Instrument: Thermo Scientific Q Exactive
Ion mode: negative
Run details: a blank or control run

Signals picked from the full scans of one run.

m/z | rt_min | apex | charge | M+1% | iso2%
121.031 | 4.19 | 4.3e6 | - | - | -
160.935 | 4.22 | 3.7e5 | - | - | -
116.929 | 4.22 | 2.7e5 | - | - | -
140.963 | 4.32 | 2.9e5 | - | - | -
105.017 | 4.37 | 2.0e6 | - | - | -
146.966 | 4.37 | 2.0e6 | - | - | -
164.042 | 4.38 | 2.9e5 | - | - | -
104.021 | 4.39 | 9.5e5 | - | - | -
119.017 | 4.41 | 7.1e5 | 1 | 5 | 3
124.984 | 4.41 | 4.8e5 | - | - | -
179.038 | 4.41 | 4.5e5 | 1 | 6 | 4
143.991 | 4.41 | 4.2e5 | - | - | -
141.071 | 4.42 | 2.9e5 | - | - | -
140.963 | 4.44 | 2.8e5 | - | - | -
165.038 | 4.48 | 5.9e5 | - | - | -
140.963 | 4.59 | 3.4e5 | - | - | -
141.070 | 4.63 | 3.4e5 | - | - | -
141.071 | 4.65 | 2.5e5 | - | - | -
140.964 | 4.67 | 3.3e5 | - | - | -
141.071 | 4.67 | 2.9e5 | - | - | -
140.963 | 4.70 | 3.4e5 | - | - | -
141.070 | 4.72 | 3.1e5 | - | - | -
140.963 | 4.79 | 3.5e5 | - | - | -
160.935 | 4.79 | 2.8e5 | - | - | -
140.963 | 4.85 | 3.4e5 | - | - | -
141.070 | 4.86 | 3.6e5 | - | - | -
141.070 | 4.95 | 3.4e5 | - | - | -
140.963 | 4.96 | 3.5e5 | - | - | -
141.071 | 5.04 | 3.3e5 | - | - | -
141.070 | 5.06 | 3.1e5 | - | - | -
140.963 | 5.13 | 4.3e5 | - | - | -
141.070 | 5.17 | 4.5e5 | - | - | -
132.868 | 5.18 | 1.4e6 | - | - | -
134.865 | 5.18 | 7.1e5 | - | - | -
127.897 | 5.19 | 3.9e5 | - | - | -
136.863 | 5.19 | 3.6e5 | - | - | -
116.973 | 5.19 | 3.4e5 | - | - | -
123.902 | 5.21 | 2.5e6 | 1 | 1 | 34
143.915 | 5.21 | 3.3e5 | - | - | -
155.874 | 5.21 | 3.0e5 | - | - | -
134.866 | 5.22 | 3.2e5 | - | - | -
180.923 | 5.24 | 3.2e5 | - | - | -
86.000 | 5.25 | 3.0e6 | 1 | 1 | -
121.030 | 5.25 | 2.7e6 | - | - | -
105.989 | 5.25 | 2.0e6 | - | - | -
126.905 | 5.25 | 4.9e5 | - | - | -
140.963 | 5.25 | 4.8e5 | - | - | -
223.020 | 5.26 | 7.7e5 | - | - | -
99.926 | 5.26 | 3.4e5 | - | - | -
125.900 | 5.27 | 8.1e5 | - | - | -
234.976 | 5.29 | 1.1e6 | - | - | -
236.971 | 5.29 | 4.4e5 | 1 | 8 | -
117.019 | 5.31 | 7.8e5 | 1 | 6 | -
140.963 | 5.31 | 4.6e5 | - | - | -
141.070 | 5.34 | 4.5e5 | 1 | 5 | -
103.004 | 5.35 | 3.1e5 | - | - | -
174.992 | 5.35 | 2.4e5 | - | - | -
125.900 | 5.37 | 7.4e5 | - | - | -
140.964 | 5.38 | 4.5e5 | 1 | 5 | -
141.071 | 5.39 | 3.8e5 | - | - | -
126.905 | 5.41 | 5.2e5 | - | - | -
141.070 | 5.41 | 4.5e5 | - | - | -
201.025 | 5.47 | 4.7e5 | - | - | -
126.905 | 5.49 | 5.0e5 | - | - | -
140.964 | 5.50 | 4.3e5 | - | - | -
92.975 | 5.50 | 3.2e5 | - | - | -
101.024 | 5.51 | 3.7e5 | - | - | -
121.031 | 5.52 | 2.5e6 | - | - | -
87.009 | 5.52 | 5.6e5 | - | - | -
145.050 | 5.52 | 4.9e5 | 1 | 7 | -
125.900 | 5.53 | 7.0e5 | - | - | -
141.070 | 5.53 | 4.4e5 | - | - | -
140.963 | 5.53 | 4.2e5 | - | - | -
134.866 | 5.53 | 2.9e5 | - | - | -
158.939 | 5.53 | 2.5e5 | - | - | -
126.905 | 5.54 | 8.0e5 | - | - | -
162.940 | 5.54 | 3.0e5 | - | - | -
138.020 | 5.54 | 2.5e5 | - | - | -
157.054 | 5.55 | 2.1e6 | 1 | 5 | 9
156.927 | 5.55 | 1.2e6 | - | - | -
132.946 | 5.57 | 3.6e5 | - | - | -
238.994 | 5.58 | 2.0e6 | 1 | 7 | 7
408.911 | 5.58 | 3.0e5 | - | - | -
532.924 | 5.58 | 2.7e5 | - | - | -
156.991 | 5.59 | 2.4e8 | 1 | 4 | 8
254.968 | 5.59 | 9.7e6 | 1 | 6 | 14
352.945 | 5.59 | 7.4e6 | 1 | 8 | 21
450.921 | 5.59 | 2.2e6 | 1 | 10 | 27
142.975 | 5.59 | 1.3e6 | - | - | -
434.948 | 5.59 | 9.1e5 | 1 | 10 | 20
548.898 | 5.59 | 5.6e5 | 1 | 14 | 47
310.934 | 5.59 | 4.0e5 | - | - | -
336.971 | 5.60 | 1.9e6 | 1 | 7 | 14
314.980 | 5.60 | 2.6e5 | 1 | 17 | -
143.970 | 5.61 | 4.4e5 | - | - | -
141.070 | 5.62 | 3.0e5 | - | - | -
155.072 | 5.64 | 2.6e5 | - | - | -
147.947 | 5.65 | 6.9e5 | 1 | 4 | 53
159.965 | 5.65 | 3.4e5 | - | - | -
113.061 | 5.65 | 2.5e5 | - | - | -
141.071 | 5.66 | 4.3e5 | - | - | -
143.071 | 5.66 | 3.1e5 | - | - | -
103.957 | 5.66 | 2.9e5 | - | - | -
140.963 | 5.66 | 2.4e5 | - | - | -
156.927 | 5.68 | 9.9e5 | - | - | -
157.054 | 5.69 | 6.6e5 | - | - | -
156.928 | 5.70 | 1.0e6 | - | - | -
140.964 | 5.70 | 4.6e5 | - | - | -
105.017 | 5.71 | 9.4e5 | - | - | -
165.038 | 5.71 | 2.7e5 | - | - | -
104.021 | 5.72 | 4.8e5 | - | - | -
125.899 | 5.72 | 4.4e5 | - | - | -
162.940 | 5.72 | 2.8e5 | - | - | -
134.866 | 5.73 | 2.9e5 | - | - | -
127.897 | 5.73 | 2.5e5 | - | - | -
85.999 | 5.75 | 2.6e6 | - | - | -
83.025 | 5.75 | 2.4e6 | 1 | 4 | -
105.989 | 5.75 | 2.0e6 | - | - | -
123.902 | 5.75 | 1.8e6 | 1 | 1 | 38
132.868 | 5.75 | 1.1e6 | - | - | -
112.986 | 5.75 | 8.8e5 | 1 | 3 | -
87.009 | 5.75 | 5.0e5 | 1 | 3 | -
117.019 | 5.75 | 3.4e5 | - | - | -
73.029 | 5.75 | 3.0e5 | - | - | -
180.923 | 5.75 | 2.9e5 | - | - | -
103.040 | 5.75 | 2.7e5 | - | - | -
136.863 | 5.75 | 2.6e5 | - | - | -
134.865 | 5.76 | 5.3e5 | - | - | -
145.051 | 5.76 | 5.1e5 | 1 | 6 | -
160.935 | 5.76 | 3.3e5 | - | - | -
94.981 | 5.76 | 2.8e5 | - | - | -
217.003 | 5.77 | 2.3e6 | - | - | -
158.939 | 5.77 | 3.1e5 | - | - | -
116.929 | 5.77 | 2.7e5 | - | - | -
146.966 | 5.78 | 1.6e6 | - | - | -
126.905 | 5.78 | 1.1e6 | - | - | -
120.038 | 5.78 | 2.4e5 | - | - | -
119.017 | 5.79 | 1.3e6 | - | - | -
179.038 | 5.79 | 1.2e6 | - | - | -
143.991 | 5.80 | 1.8e6 | - | - | -
320.997 | 5.80 | 1.5e6 | 1 | 8 | -
403.000 | 5.80 | 1.1e6 | - | - | -
485.003 | 5.80 | 8.0e5 | - | - | -
116.973 | 5.80 | 7.1e5 | - | - | -
567.006 | 5.80 | 4.5e5 | - | - | -
299.006 | 5.80 | 3.7e5 | - | - | -
141.070 | 5.81 | 9.3e6 | 1 | 4 | -
127.001 | 5.81 | 3.5e6 | 1 | 4 | -
649.009 | 5.81 | 3.0e5 | - | - | -
138.988 | 5.81 | 2.7e5 | - | - | -
223.126 | 5.81 | 1.3e6 | - | - | -
305.192 | 5.81 | 1.3e6 | 1 | 7 | -
209.004 | 5.81 | 9.1e5 | - | - | -
387.268 | 5.81 | 7.6e5 | - | - | -
469.351 | 5.81 | 3.2e5 | - | - | -
127.997 | 5.82 | 2.0e6 | - | - | -
304.852 | 5.82 | 1.7e6 | 1 | 9 | -
291.007 | 5.82 | 1.2e6 | 1 | 7 | -
386.782 | 5.82 | 1.0e6 | 1 | 9 | -
116.973 | 5.82 | 8.1e5 | - | - | -
809.021 | 5.82 | 5.8e5 | - | - | -
82.002 | 5.82 | 2.7e5 | - | - | -
553.011 | 5.82 | 2.7e5 | - | - | -
141.017 | 5.83 | 9.1e8 | 1 | 5 | 1
222.913 | 5.83 | 1.8e6 | 1 | 5 | -
550.620 | 5.83 | 2.8e5 | - | - | -
468.705 | 5.84 | 5.0e5 | - | - | -
455.013 | 5.84 | 4.2e5 | - | - | -
118.969 | 5.84 | 2.4e5 | - | - | -
305.023 | 5.85 | 2.2e8 | - | - | -
387.026 | 5.85 | 1.5e8 | 1 | 11 | 2
469.029 | 5.85 | 8.6e7 | 1 | 12 | 2
551.032 | 5.85 | 5.0e7 | - | - | -
633.035 | 5.85 | 3.0e7 | 1 | 17 | 4
879.044 | 5.85 | 5.4e6 | 1 | 25 | -
307.027 | 5.85 | 3.5e6 | - | - | -
798.044 | 5.85 | 2.0e6 | 1 | 26 | -
920.045 | 5.85 | 1.5e6 | 1 | 21 | -
553.036 | 5.85 | 1.4e6 | 1 | 17 | -
674.037 | 5.85 | 9.9e5 | 2 | 51 | -
756.541 | 5.85 | 8.4e5 | - | - | -
373.010 | 5.85 | 6.8e5 | 1 | 11 | -
768.020 | 5.85 | 6.6e5 | - | - | -
961.547 | 5.85 | 6.6e5 | 2 | 105 | -
727.019 | 5.85 | 5.7e5 | - | - | -
604.014 | 5.85 | 4.3e5 | - | - | -
897.499 | 5.85 | 2.8e5 | - | - | -
961.046 | 5.86 | 2.9e6 | 1 | 24 | -
715.539 | 5.86 | 7.4e5 | - | - | -
124.002 | 5.86 | 4.1e5 | - | - | -
633.537 | 5.86 | 3.2e5 | - | - | -
879.545 | 5.87 | 6.8e5 | 1 | 24 | -
537.016 | 5.87 | 2.7e5 | - | - | -
223.020 | 5.88 | 1.9e8 | 1 | 7 | 1
715.038 | 5.88 | 2.0e7 | 1 | 17 | 5
306.026 | 5.88 | 2.0e7 | - | - | -
141.070 | 5.88 | 1.2e7 | 1 | 5 | -
797.041 | 5.88 | 9.9e6 | - | - | -
756.040 | 5.88 | 1.8e6 | 1 | 24 | -
797.542 | 5.88 | 9.4e5 | - | - | -
